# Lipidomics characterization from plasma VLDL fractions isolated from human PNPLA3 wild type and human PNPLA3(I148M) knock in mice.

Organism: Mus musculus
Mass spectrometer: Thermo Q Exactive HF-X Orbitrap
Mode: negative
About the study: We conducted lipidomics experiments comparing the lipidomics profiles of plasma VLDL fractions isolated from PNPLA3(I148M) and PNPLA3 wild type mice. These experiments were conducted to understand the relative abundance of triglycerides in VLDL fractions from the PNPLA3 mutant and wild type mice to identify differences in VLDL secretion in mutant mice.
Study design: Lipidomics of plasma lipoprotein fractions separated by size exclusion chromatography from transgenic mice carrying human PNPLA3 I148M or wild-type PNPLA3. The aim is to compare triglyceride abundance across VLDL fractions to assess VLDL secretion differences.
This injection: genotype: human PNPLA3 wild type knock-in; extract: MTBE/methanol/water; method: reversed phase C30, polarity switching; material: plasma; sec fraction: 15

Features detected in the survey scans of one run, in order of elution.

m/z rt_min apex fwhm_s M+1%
248.9406 2.64 2.0e5 8 -
490.8585 2.64 5.1e4 23 -
494.8530 2.68 6.9e4 4 -
624.8588 2.68 6.4e4 37 -
224.8952 2.70 7.1e4 76 -
492.8561 2.70 5.7e4 46 -
378.9330 2.76 2.1e5 139 -
486.9523 2.76 6.3e4 61 -
249.0041 2.77 1.9e5 13 -
222.8976 2.77 1.2e5 23 -
223.7979 2.79 1.9e5 173 -
248.9495 2.79 1.5e5 49 -
208.0726 2.79 5.3e4 12 -
242.1765 2.80 6.5e4 29 -
239.0672 2.80 5.9e4 8 -
225.0168 2.82 1.1e5 13 -
346.9966 2.82 5.0e4 6 -
229.0080 2.85 6.7e4 216 -
624.8593 2.85 6.0e4 5 -
340.2037 2.86 7.2e4 15 -
225.8973 2.89 5.8e4 5 -
472.9119 2.92 6.2e4 16 -
356.8883 2.93 6.5e4 53 -
312.9213 2.93 5.7e4 16 -
225.0156 2.95 9.8e4 23 -
250.9806 2.98 7.4e4 21 -
204.9565 2.98 6.4e4 29 -
235.9192 2.98 5.6e4 21 -
304.9146 2.99 5.1e4 10 -
248.8285 3.01 6.4e4 12 -
219.0984 3.02 6.2e4 55 -
446.9065 3.04 7.2e4 97 -
272.8988 3.04 6.5e4 72 -
505.9041 3.04 5.0e4 6 -
446.7683 3.05 5.7e4 6 -
239.0672 3.07 5.7e4 14 -
424.8886 3.10 1.8e5 243 -
285.9092 3.10 7.7e4 29 -
250.9806 3.10 7.0e4 40 -
249.1185 3.10 6.7e4 50 -
249.0066 3.16 2.0e5 17 -
540.3315 3.16 1.3e5 12 -
346.9967 3.16 7.2e4 24 -
458.8948 3.17 8.5e4 45 -
249.9635 3.17 6.3e4 8 -
576.8826 3.17 5.8e4 36 -
235.9192 3.17 5.5e4 7 -
561.8786 3.17 5.2e4 31 -
230.9560 3.22 8.7e4 226 -
224.8951 3.22 7.0e4 25 -
250.1604 3.22 5.4e4 29 -
248.9443 3.23 1.9e5 27 -
460.8921 3.23 6.7e4 22 -
247.7947 3.23 5.3e4 29 -
438.8082 3.23 5.3e4 10 -
369.8785 3.26 2.2e5 253 -
357.9046 3.26 1.2e5 33 -
534.9315 3.26 7.9e4 55 -
227.0282 3.26 7.3e4 152 -
253.0825 3.26 5.5e4 13 -
262.9896 3.26 5.4e4 15 -
588.8356 3.28 6.0e4 14 -
616.8697 3.28 6.0e4 20 -
573.8913 3.28 5.7e4 12 -
242.1766 3.28 5.7e4 33 -
244.1140 3.28 5.1e4 12 -
272.0509 3.29 6.0e4 25 -
225.9084 3.31 1.5e5 38 -
602.8541 3.31 6.1e4 46 -
225.0167 3.32 1.1e5 11 -
348.8573 3.32 6.8e4 8 -
513.3697 3.34 1.1e5 9 -
249.0020 3.35 1.9e5 11 -
641.3785 3.35 6.4e4 7 -
506.8723 3.35 5.7e4 8 -
285.9092 3.37 6.3e4 17 -
248.9408 3.38 2.0e5 8 -
247.1054 3.38 6.6e4 94 -
219.0984 3.38 5.3e4 30 -
504.8770 3.41 5.2e4 13 -
235.9192 3.42 5.1e4 15 -
349.8735 3.45 1.1e5 87 -
392.8199 3.45 9.9e4 40 -
356.8881 3.45 6.3e4 31 -
484.3328 3.47 7.0e4 12 -
456.8980 3.47 6.9e4 80 -
534.8673 3.47 5.2e4 21 -
371.8764 3.48 1.2e5 103 -
248.7304 3.50 1.1e5 43 -
321.2105 3.50 5.5e4 5 -
371.1189 3.51 6.1e4 23 -
561.8787 3.51 5.4e4 7 -
588.8353 3.53 5.9e4 17 -
438.8081 3.53 5.3e4 12 -
359.9028 3.54 6.5e4 57 -
642.8072 3.54 6.3e4 18 -
590.8978 3.54 6.0e4 62 -
346.9965 3.56 5.3e4 10 -
548.8834 3.57 5.2e4 11 -
474.9074 3.59 5.9e4 10 -
284.9430 3.59 5.7e4 14 -
225.0142 3.60 1.0e5 20 -
249.2137 3.63 7.7e4 16 -
208.0726 3.65 7.9e4 54 -
285.9091 3.65 5.1e4 5 -
236.9296 3.66 8.7e4 71 -
245.9890 3.66 6.7e4 4 -
253.1450 3.66 5.0e4 12 -
226.8009 3.69 6.8e4 18 -
230.0414 3.69 5.8e4 11 -
362.8759 3.71 7.1e4 95 -
249.0515 3.74 1.2e5 4 -
492.8561 3.74 8.6e4 56 -
331.9732 3.74 8.1e4 61 -
236.9297 3.75 7.1e4 12 -
242.1766 3.75 6.2e4 21 -
658.8194 3.75 5.4e4 18 -
304.9143 3.78 5.3e4 4 -
247.7948 3.80 7.6e4 25 -
548.8826 3.80 5.4e4 12 -
680.4154 3.81 9.0e4 23 -
244.0554 3.82 5.4e4 56 -
561.8778 3.84 6.2e4 31 -
243.0606 3.84 5.1e4 12 -
235.9192 3.85 6.5e4 36 -
506.8721 3.85 6.5e4 45 -
438.8082 3.85 5.4e4 13 -
481.9236 3.87 7.4e4 88 -
225.0126 3.90 1.1e5 46 -
249.1153 3.91 6.1e4 7 -
248.8299 3.93 7.4e4 20 -
490.8589 3.93 6.1e4 57 -
486.9523 3.93 6.1e4 24 -
522.9105 3.93 5.8e4 61 -
227.0281 3.93 5.4e4 25 -
616.8700 3.96 6.4e4 15 -
844.9484 3.97 1.1e5 24 -
249.1201 3.97 5.4e4 11 -
219.0984 3.99 6.0e4 19 -
590.8315 3.99 5.8e4 12 -
249.2137 4.00 5.3e4 6 -
226.8008 4.02 5.5e4 16 -
239.0672 4.03 6.5e4 7 -
471.9430 4.03 5.8e4 29 -
242.1766 4.03 5.6e4 12 -
572.8221 4.05 6.2e4 13 -
245.9890 4.05 5.3e4 11 -
331.9730 4.06 5.9e4 15 -
480.9610 4.06 5.0e4 10 -
248.9494 4.08 1.7e5 71 -
588.8355 4.08 6.6e4 31 -
514.8937 4.09 5.7e4 19 -
356.8880 4.11 5.4e4 9 -
236.9298 4.12 9.0e4 18 -
602.8534 4.14 6.5e4 18 -
239.9029 4.14 5.5e4 29 -
522.9099 4.14 5.4e4 6 -
554.9397 4.15 5.7e4 10 -
272.8987 4.15 5.4e4 7 -
490.8588 4.17 8.8e4 7 -
658.8201 4.17 5.8e4 29 -
426.8863 4.18 9.4e4 108 -
494.8533 4.18 5.7e4 11 -
610.8427 4.20 8.0e4 116 -
438.8080 4.21 5.7e4 17 -
548.8832 4.23 5.9e4 15 -
247.1054 4.24 7.8e4 86 -
250.9807 4.24 5.4e4 31 -
249.0087 4.26 1.3e5 10 -
212.9790 4.26 6.8e4 25 -
244.0555 4.26 6.1e4 4 -
470.9130 4.26 5.7e4 9 -
634.8807 4.27 6.9e4 21 -
304.9145 4.27 6.3e4 23 -
262.9896 4.29 5.5e4 39 -
338.2708 4.30 1.7e5 8 -
227.0282 4.30 7.8e4 12 -
249.1176 4.30 6.7e4 44 -
225.0149 4.32 8.4e4 10 -
486.9523 4.32 5.8e4 12 -
248.8303 4.35 7.1e4 22 -
490.8588 4.36 7.2e4 41 -
243.0606 4.36 5.5e4 8 -
346.9968 4.36 5.4e4 22 -
226.9656 4.40 7.9e4 21 -
506.8724 4.40 6.0e4 11 -
242.1765 4.40 5.3e4 5 -
632.8831 4.42 7.1e4 12 -
262.9898 4.42 6.5e4 10 -
607.8522 4.42 5.6e4 10 -
638.8133 4.42 5.1e4 16 -
229.0374 4.43 6.9e4 15 -
481.9239 4.43 5.8e4 11 -
572.8214 4.45 6.5e4 20 -
247.7942 4.46 5.5e4 8 -
548.8825 4.51 5.2e4 7 -
532.9317 4.54 5.5e4 24 -
326.2704 4.55 1.1e5 11 -
244.0554 4.55 5.9e4 25 -
376.0680 4.55 5.3e4 28 -
227.0282 4.57 5.9e4 20 -
480.9605 4.58 5.8e4 17 -
247.7947 4.58 5.5e4 7 -
586.8379 4.60 7.4e4 96 -
204.9566 4.60 5.2e4 12 -
514.8936 4.61 5.1e4 19 -
248.9494 4.63 1.6e5 20 -
534.8662 4.64 5.4e4 4 -
481.9236 4.64 5.3e4 8 -
208.0726 4.66 7.3e4 95 -
235.9192 4.66 5.1e4 10 -
242.1766 4.67 8.8e4 29 -
621.8676 4.67 6.1e4 8 -
239.0671 4.70 7.1e4 13 -
619.8700 4.72 5.4e4 8 -
331.9729 4.72 5.3e4 12 -
356.8881 4.73 5.5e4 8 -
508.8932 4.76 8.2e4 43 -
587.9061 4.76 5.0e4 10 -
590.8979 4.78 8.2e4 55 -
607.8517 4.78 6.2e4 8 -
616.8700 4.79 8.3e4 84 -
243.0605 4.79 6.8e4 20 -
359.9029 4.79 6.1e4 12 -
249.0061 4.81 2.0e5 10 -
438.8077 4.81 5.5e4 24 -
249.1194 4.82 6.6e4 40 -
348.8575 4.83 1.3e5 45 -
236.9297 4.83 9.1e4 42 -
634.8805 4.83 7.0e4 21 -
301.5254 4.83 6.0e4 44 -
556.8710 4.87 7.9e4 19 -
272.0509 4.88 6.5e4 28 -
229.0081 4.88 6.3e4 13 -
245.9891 4.88 5.3e4 19 -
262.9898 4.88 5.1e4 8 -
486.9522 4.89 8.7e4 37 -
568.3626 4.91 8.7e4 11 -
248.8273 4.92 6.3e4 8 -
566.8920 4.92 5.6e4 4 -
357.0906 4.94 6.7e4 11 -
576.8824 4.95 7.5e4 70 -
235.9193 4.95 5.5e4 27 -
331.9733 4.97 8.8e4 11 -
371.1191 4.97 6.9e4 32 -
460.8919 4.97 6.0e4 47 -
325.1845 4.98 7.8e4 54 -
244.1139 5.00 5.6e4 14 -
472.9105 5.00 5.1e4 8 -
225.0098 5.01 1.1e5 28 -
390.8219 5.03 8.1e4 89 -
534.8668 5.03 5.3e4 10 -
438.8082 5.04 5.2e4 8 -
250.9806 5.06 5.5e4 13 -
490.8590 5.07 6.2e4 22 -
642.8072 5.09 9.0e4 100 -
588.8356 5.09 7.0e4 48 -
284.9430 5.10 6.5e4 9 -
506.8719 5.10 6.4e4 19 -
248.7302 5.12 9.7e4 41 -
222.8976 5.15 6.0e4 12 -
590.8980 5.16 6.6e4 27 -
522.9102 5.18 6.5e4 52 -
346.9970 5.19 5.6e4 22 -
219.0985 5.21 6.4e4 32 -
521.8908 5.21 5.0e4 7 -
582.9088 5.22 9.9e4 17 -
572.8220 5.22 6.8e4 19 -
540.9237 5.22 6.7e4 80 -
249.1168 5.25 7.3e4 4 -
506.8723 5.25 6.6e4 52 -
229.0081 5.25 6.6e4 20 -
250.9806 5.25 5.8e4 18 -
225.0083 5.27 1.3e5 13 -
480.9608 5.27 6.8e4 36 -
357.0907 5.27 6.6e4 25 -
600.9197 5.27 5.6e4 7 -
242.1766 5.28 7.9e4 19 -
227.0281 5.30 5.2e4 25 -
247.7946 5.31 6.3e4 18 -
347.8760 5.32 1.5e5 15 -
356.8887 5.32 5.5e4 12 -
632.8826 5.32 5.5e4 15 -
250.1606 5.34 7.3e4 59 -
638.8131 5.35 8.0e4 44 -
668.8425 5.35 5.2e4 14 -
584.8409 5.38 7.4e4 72 -
621.8679 5.38 5.4e4 8 -
346.9969 5.40 8.9e4 7 -
452.9231 5.40 5.9e4 15 -
548.8831 5.41 7.5e4 21 -
492.8561 5.41 7.4e4 57 -
272.8988 5.41 5.8e4 12 -
248.9403 5.43 2.0e5 9 -
249.1182 5.43 7.2e4 30 -
204.9565 5.49 5.6e4 7 -
576.8828 5.50 6.7e4 44 -
331.9731 5.53 6.5e4 32 -
272.0509 5.53 5.9e4 24 -
304.9145 5.53 5.6e4 9 -
243.0605 5.53 5.5e4 29 -
372.9019 5.53 5.3e4 7 -
248.9449 5.55 2.1e5 10 -
248.8304 5.55 6.6e4 20 -
346.9970 5.55 6.0e4 4 -
590.8978 5.55 5.5e4 9 -
586.8382 5.59 1.1e5 28 -
456.8977 5.59 1.1e5 16 -
249.2139 5.59 7.1e4 11 -
472.9111 5.59 6.7e4 24 -
226.8011 5.59 5.8e4 13 -
250.9805 5.59 5.8e4 7 -
522.9098 5.61 5.9e4 30 -
249.0018 5.62 1.9e5 7 -
348.8577 5.62 1.3e5 12 -
227.9067 5.62 5.6e4 31 -
690.7838 5.62 5.6e4 12 -
284.9429 5.64 5.5e4 6 -
225.0110 5.65 9.0e4 10 -
201.0989 5.65 5.1e4 10 -
247.7947 5.67 5.9e4 7 -
227.0281 5.68 5.9e4 20 -
636.8785 5.70 5.3e4 6 -
590.8327 5.73 6.7e4 18 -
245.9890 5.73 6.4e4 19 -
219.0984 5.73 5.0e4 7 -
540.9236 5.74 5.8e4 13 -
285.9090 5.76 7.0e4 19 -
346.9975 5.76 6.6e4 20 -
371.1193 5.76 5.6e4 21 -
248.9449 5.77 1.9e5 4 -
249.0063 5.78 2.1e5 5 -
229.0082 5.78 5.5e4 22 -
494.8526 5.80 6.6e4 14 -
390.8220 5.80 5.7e4 28 -
229.0375 5.81 6.6e4 4 -
224.8034 5.83 6.3e4 18 -
534.8667 5.83 5.8e4 10 -
668.8416 5.84 5.3e4 34 -
236.9297 5.86 1.1e5 30 -
222.8977 5.86 8.9e4 29 -
548.8828 5.86 8.3e4 24 -
658.8199 5.86 8.2e4 85 -
250.9807 5.86 7.2e4 9 -
212.9790 5.86 7.1e4 38 -
235.9192 5.86 5.7e4 4 -
362.8759 5.86 5.3e4 5 -
304.9145 5.87 5.8e4 15 -
249.0022 5.90 2.2e5 10 -
486.9522 5.90 6.1e4 9 -
357.0906 5.90 5.9e4 11 -
490.8593 5.92 6.0e4 5 -
357.9047 5.93 1.0e5 43 -
514.8939 5.95 7.3e4 31 -
242.1766 5.95 5.2e4 13 -
376.0680 5.98 6.3e4 14 -
632.8824 5.98 6.2e4 14 -
316.0963 6.01 7.7e4 64 -
248.9440 6.04 2.2e5 9 -
508.8934 6.04 1.0e5 17 -
540.9244 6.05 5.7e4 7 -
636.8779 6.07 6.2e4 12 -
380.9312 6.08 7.4e4 17 -
668.8422 6.08 5.9e4 6 -
250.9807 6.10 1.0e5 9 -
346.9972 6.10 7.7e4 9 -
249.0017 6.11 1.8e5 6 -
239.0672 6.11 5.5e4 9 -
229.0081 6.11 5.3e4 19 -
838.9492 6.11 5.2e4 5 -
311.1692 6.13 8.9e4 20 -
331.9731 6.13 7.3e4 16 -
294.9542 6.13 5.4e4 7 -
393.9433 6.14 5.0e4 5 -
349.8737 6.16 6.8e4 12 -
262.9896 6.16 6.7e4 42 -
231.0481 6.16 5.6e4 9 -
243.0606 6.19 5.8e4 19 -
472.9115 6.20 7.8e4 13 -
534.8665 6.22 6.7e4 8 -
272.0509 6.24 5.9e4 15 -
316.0964 6.27 6.6e4 6 -
225.0043 6.29 1.0e5 7 -
688.7878 6.29 6.7e4 13 -
230.0415 6.29 5.3e4 5 -
325.1845 6.30 7.8e4 52 -
304.9145 6.30 6.5e4 20 -
249.2140 6.33 8.5e4 12 -
372.1139 6.33 5.0e4 14 -
248.7299 6.35 1.1e5 12 -
248.8267 6.35 7.8e4 14 -
285.9094 6.36 6.3e4 28 -
219.0984 6.36 5.8e4 11 -
248.9372 6.38 1.2e5 10 -
346.9972 6.39 6.8e4 11 -
229.0374 6.41 8.3e4 8 -
245.9890 6.41 6.1e4 7 -
508.8693 6.42 6.0e4 8 -
357.0906 6.44 7.3e4 19 -
349.8736 6.44 6.6e4 23 -
